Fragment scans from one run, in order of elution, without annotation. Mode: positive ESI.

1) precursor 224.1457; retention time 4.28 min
strong (>30%): 219.142 201.128 115.055 95.084
medium (5-30%): 202.793 200.959 177.980 160.931 109.099

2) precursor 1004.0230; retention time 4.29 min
strong (>30%): 943.997
medium (5-30%): 992.734 969.467 944.926 922.023 789.053 736.112 658.887 594.498 564.984 547.159 486.173 473.264 455.261 362.802 285.154 235.011 83.019

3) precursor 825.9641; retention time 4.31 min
strong (>30%): 825.966
medium (5-30%): 822.986 693.953 581.949 563.920 519.052 516.213 418.222 405.150 403.926 359.905 357.917 353.157 265.903 262.890 245.896 231.119 191.955

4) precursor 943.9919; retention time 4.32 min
strong (>30%): 943.987
medium (5-30%): 901.866 704.289 592.914 511.262 458.266 425.111 344.181 271.115 233.135 101.055
weak (<5%): 825.757 789.995 697.828 590.345 333.172 310.809 225.096

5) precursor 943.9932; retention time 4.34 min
strong (>30%): 943.995
medium (5-30%): 866.438 836.667 825.086 821.475 768.949 734.870 583.279 580.974 471.094 456.990 425.194 393.210 379.052 324.171 297.203 213.110 164.931

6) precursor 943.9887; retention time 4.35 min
strong (>30%): 943.990
medium (5-30%): 885.072 810.922 791.241 713.308 655.971 622.042 610.532 592.939 570.931 458.823 440.753 424.482 414.126 344.181 327.182 288.089 264.148

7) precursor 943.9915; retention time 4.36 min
strong (>30%): 943.989
medium (5-30%): 941.526 941.475 940.212 816.443 804.391 677.970 588.945 565.970 527.217 425.204 414.870 405.070 316.811 253.078
weak (<5%): 921.993 655.935 480.423

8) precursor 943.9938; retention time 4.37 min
strong (>30%): 944.002
medium (5-30%): 936.940 901.966 884.463 778.981 638.810 620.776 556.274 464.213 422.999 391.183 280.084
weak (<5%): 933.554 877.436 789.990 769.171 638.732 554.256

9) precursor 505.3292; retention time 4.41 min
strong (>30%): 505.328
medium (5-30%): 503.178 498.052 460.503 421.158 417.159 387.195 361.856 357.101 339.181 335.199 300.099 251.182 241.027 235.878 229.063 119.075
weak (<5%): 503.535

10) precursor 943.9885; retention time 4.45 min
strong (>30%): 943.994
medium (5-30%): 901.927 827.363 825.088 789.991 779.500 756.042 734.997 729.003 713.925 649.289 635.005 626.684 517.224 465.249 402.117 325.190 286.884

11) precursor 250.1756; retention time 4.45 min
strong (>30%): 250.175
medium (5-30%): 234.169 208.095 124.093
weak (<5%): 195.054

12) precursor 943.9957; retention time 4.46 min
strong (>30%): 943.989
medium (5-30%): 814.076 762.690 549.286 542.256 457.434 452.541 336.166 335.260 253.178 157.079
weak (<5%): 941.463 941.378 716.976 381.185 338.085 288.001 276.869

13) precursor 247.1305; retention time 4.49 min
strong (>30%): 247.130
medium (5-30%): 230.981 124.087 113.047

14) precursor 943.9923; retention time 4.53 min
strong (>30%): 943.988
medium (5-30%): 906.799 858.260 716.670 671.388 578.866 576.724 496.996 411.945 155.069
weak (<5%): 821.841 808.322 672.373 509.904

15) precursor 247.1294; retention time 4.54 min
strong (>30%): 247.127 124.086

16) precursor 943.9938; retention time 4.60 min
strong (>30%): 943.992
medium (5-30%): 742.858 615.850 462.952 424.979 421.345 377.460 355.652 298.020
weak (<5%): 853.654 812.345 789.988 677.975 666.138 639.366 630.802 553.307 415.197

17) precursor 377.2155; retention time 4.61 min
strong (>30%): 377.217
medium (5-30%): 361.819 341.126 330.063 318.940 315.165 313.201 281.019 248.022 223.041 219.086

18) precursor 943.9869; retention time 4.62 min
strong (>30%): 943.990
medium (5-30%): 881.856 797.692 755.360 691.550 657.997 529.038 321.143 284.782 136.079 127.076
weak (<5%): 789.995 758.986 755.046 731.713 678.950 644.990 396.859

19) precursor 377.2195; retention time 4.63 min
strong (>30%): 377.220
medium (5-30%): 375.258 337.193 337.151 316.158 304.971 231.111

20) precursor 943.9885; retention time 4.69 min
strong (>30%): 943.993 423.361
medium (5-30%): 640.600 636.405 635.414 599.423 442.374 441.374 441.350 395.374 326.155 275.066 255.215 235.174 231.180 229.193 210.852 83.030

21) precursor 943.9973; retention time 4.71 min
strong (>30%): 943.994
medium (5-30%): 798.480 797.463 707.968 635.408 618.414 617.404 423.359 356.206 327.268 323.096 320.000 295.240 243.049 231.210 231.084 201.112 135.121

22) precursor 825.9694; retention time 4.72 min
strong (>30%): 825.963
medium (5-30%): 737.253 732.062 711.964 693.966 693.933 581.923 545.976 517.828 408.107 391.935 357.902 335.901 313.132 266.884 244.885 228.915 228.841

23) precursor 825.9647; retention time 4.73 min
strong (>30%): 825.973
medium (5-30%): 693.955 579.940 526.946 511.967 471.914 469.919 451.948 393.187 359.909 339.907 321.928 312.868 306.900 282.976 273.065 263.882 245.893

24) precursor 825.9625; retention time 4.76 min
strong (>30%): 825.968
medium (5-30%): 712.783 695.939 693.947 581.974 581.929 515.016 469.922 469.824 413.193 407.899 385.911 358.883 357.900 355.252 336.905 301.137 263.907

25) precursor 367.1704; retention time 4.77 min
strong (>30%): 367.173
medium (5-30%): 365.122 344.948 333.050 323.187 303.163 274.073 253.110 213.067
weak (<5%): 217.123

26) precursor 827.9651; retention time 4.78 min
strong (>30%): 827.972 825.968
medium (5-30%): 825.886 764.003 706.217 661.163 602.937 581.936 567.256 475.656 471.917 469.915 469.822 449.100 427.912 357.913 338.882 243.074

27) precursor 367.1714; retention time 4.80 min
strong (>30%): 367.174
medium (5-30%): 325.215 321.146 282.186 222.091 181.898

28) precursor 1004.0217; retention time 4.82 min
strong (>30%): 943.991
medium (5-30%): 960.273 944.986 708.921 684.812 676.857 656.358 620.248 579.126 545.969 410.929 385.179 286.143 164.921
weak (<5%): 488.767

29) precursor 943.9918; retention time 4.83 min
strong (>30%): 943.999
medium (5-30%): 495.233 490.883 476.036 339.174 282.111 224.036
weak (<5%): 826.827

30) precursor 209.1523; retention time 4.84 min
strong (>30%): 209.152
medium (5-30%): 195.135 192.112 143.976

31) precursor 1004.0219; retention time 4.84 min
strong (>30%): 944.976 944.002
medium (5-30%): 946.006 945.032 944.908 923.693 921.996 780.674 776.839 516.928 453.044 433.401 387.256 368.970 352.850 317.017 259.956 193.078

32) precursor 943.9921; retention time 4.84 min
strong (>30%): 943.983
medium (5-30%): 825.925 734.924 551.231 548.722 485.730 277.180
weak (<5%): 904.008 903.030 761.955 630.165 600.886

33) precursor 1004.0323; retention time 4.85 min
strong (>30%): 944.998 943.983 258.154
medium (5-30%): 964.701 946.856 943.816 708.284 596.859 566.143 506.010 463.180 445.353 390.765 383.877 380.097 341.191 252.944 168.944

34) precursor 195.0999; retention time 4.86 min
strong (>30%): 195.101
medium (5-30%): 172.980 121.103

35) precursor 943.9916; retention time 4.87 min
strong (>30%): 943.990
medium (5-30%): 882.218 793.717 566.796 561.765 516.969 422.174 252.092 131.074
weak (<5%): 899.976 834.882 772.975 656.006 617.772 429.771 401.202 237.175 233.126

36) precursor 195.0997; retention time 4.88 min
strong (>30%): 195.103
medium (5-30%): 190.982 177.029 176.029 167.015 139.078 137.105 135.054 100.988
weak (<5%): 153.956

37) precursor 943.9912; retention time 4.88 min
strong (>30%): 943.989
medium (5-30%): 899.936 864.011 837.028 829.162 670.649 586.786 449.139 303.086 207.174
weak (<5%): 897.115 709.905 644.131 609.408 339.960

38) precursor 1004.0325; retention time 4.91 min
strong (>30%): 943.987
medium (5-30%): 944.985 934.034 720.891 657.963 543.163 538.313 532.926 490.161 462.838 371.199 293.159
weak (<5%): 680.984 304.057

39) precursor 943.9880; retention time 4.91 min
strong (>30%): 943.991
medium (5-30%): 881.970 832.645 629.378 498.110 493.182 342.944 328.934 277.138 222.913 205.106 176.916
weak (<5%): 841.612 726.940 484.093 394.203 310.138

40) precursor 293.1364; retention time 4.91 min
strong (>30%): 293.134
medium (5-30%): 291.225 291.194 290.697 269.057 235.137 191.106 117.993
weak (<5%): 123.114

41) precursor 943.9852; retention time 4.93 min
strong (>30%): 943.993
medium (5-30%): 914.444 908.039 903.019 898.985 730.910 627.257 503.022 488.725 402.812 300.002 286.772 217.068 205.108 173.081 107.960
weak (<5%): 930.934

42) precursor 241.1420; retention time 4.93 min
strong (>30%): 181.119 87.079
medium (5-30%): 241.144 205.193 202.081 182.124 181.084 173.078 163.119 156.073

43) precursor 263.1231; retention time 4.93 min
strong (>30%): 263.122
medium (5-30%): 261.105 241.107 223.094 221.028 127.078

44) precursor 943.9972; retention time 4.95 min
strong (>30%): 943.989
medium (5-30%): 821.068 674.157 641.166 613.196 599.151 569.260 521.988 451.063 307.078 263.123 133.086
weak (<5%): 941.103 742.263 713.690 605.139 467.003

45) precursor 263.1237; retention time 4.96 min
strong (>30%): 263.125
weak (<5%): 259.048 155.070 150.068 127.076 109.103 87.895

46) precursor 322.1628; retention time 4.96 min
strong (>30%): 281.136 264.127 263.126
medium (5-30%): 319.987 297.865 297.104 283.727 279.090 271.075 269.124 241.035 201.084 199.109 197.053 127.074 83.018 82.028 80.948

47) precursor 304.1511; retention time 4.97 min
strong (>30%): 263.125
medium (5-30%): 281.132 264.130
weak (<5%): 282.131

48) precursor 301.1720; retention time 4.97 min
strong (>30%): 269.124 241.142 113.064
medium (5-30%): 299.230 299.153 285.262 281.133 247.091 244.123 242.136 242.042 185.084 181.131 169.981 111.077 96.087

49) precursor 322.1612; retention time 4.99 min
strong (>30%): 281.147 263.130 82.027
medium (5-30%): 320.294 317.114 305.160 301.039 282.136 277.062 264.158 263.093 251.128 209.072 189.075
weak (<5%): 285.078

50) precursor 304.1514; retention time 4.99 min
strong (>30%): 263.123
medium (5-30%): 298.923 282.111 281.138 264.135 247.135 247.112 245.117 193.045
weak (<5%): 299.141

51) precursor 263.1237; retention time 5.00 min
strong (>30%): 263.124
medium (5-30%): 247.128

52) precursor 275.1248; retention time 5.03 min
strong (>30%): 252.919 240.088 219.137 215.991 156.919 99.987

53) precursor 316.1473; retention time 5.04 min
strong (>30%): 275.124
medium (5-30%): 299.003 294.126 293.139 287.907 279.251 275.167 274.724 135.119

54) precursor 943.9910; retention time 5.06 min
strong (>30%): 943.996
medium (5-30%): 940.969 903.946 700.867 632.920 498.781 356.823
weak (<5%): 941.108 653.259 417.135

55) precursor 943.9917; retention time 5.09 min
strong (>30%): 943.996
medium (5-30%): 915.096 902.004 844.269 725.194 413.071 305.058 98.949
weak (<5%): 657.858 633.672

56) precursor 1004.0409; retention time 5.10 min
strong (>30%): 943.991
medium (5-30%): 945.941 945.790 944.982 943.908 941.902 808.730 793.016 776.978 629.305 574.997 525.907 519.229 508.241 440.182 374.789 305.147 243.142

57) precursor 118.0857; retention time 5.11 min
strong (>30%): 118.086
medium (5-30%): 118.552

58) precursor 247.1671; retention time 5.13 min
strong (>30%): 247.165
medium (5-30%): 124.085 85.067

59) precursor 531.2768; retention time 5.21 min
strong (>30%): 119.085
medium (5-30%): 411.173 398.195 397.202 263.126 133.069 120.089
weak (<5%): 279.124 217.120

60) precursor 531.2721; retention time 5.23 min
strong (>30%): 119.085
medium (5-30%): 531.268 411.179 397.201 307.113 263.131 263.098 256.982 245.116 243.104 237.146 235.160 217.122 187.103 134.109 133.060 121.097 120.088

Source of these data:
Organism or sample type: Staphylococcus aureus
MS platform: maXis
Preparation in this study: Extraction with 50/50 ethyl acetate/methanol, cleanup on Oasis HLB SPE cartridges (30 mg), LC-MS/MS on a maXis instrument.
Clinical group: atopic dermatitis
Extract: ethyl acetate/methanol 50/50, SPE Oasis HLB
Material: bacterial isolate extract
Data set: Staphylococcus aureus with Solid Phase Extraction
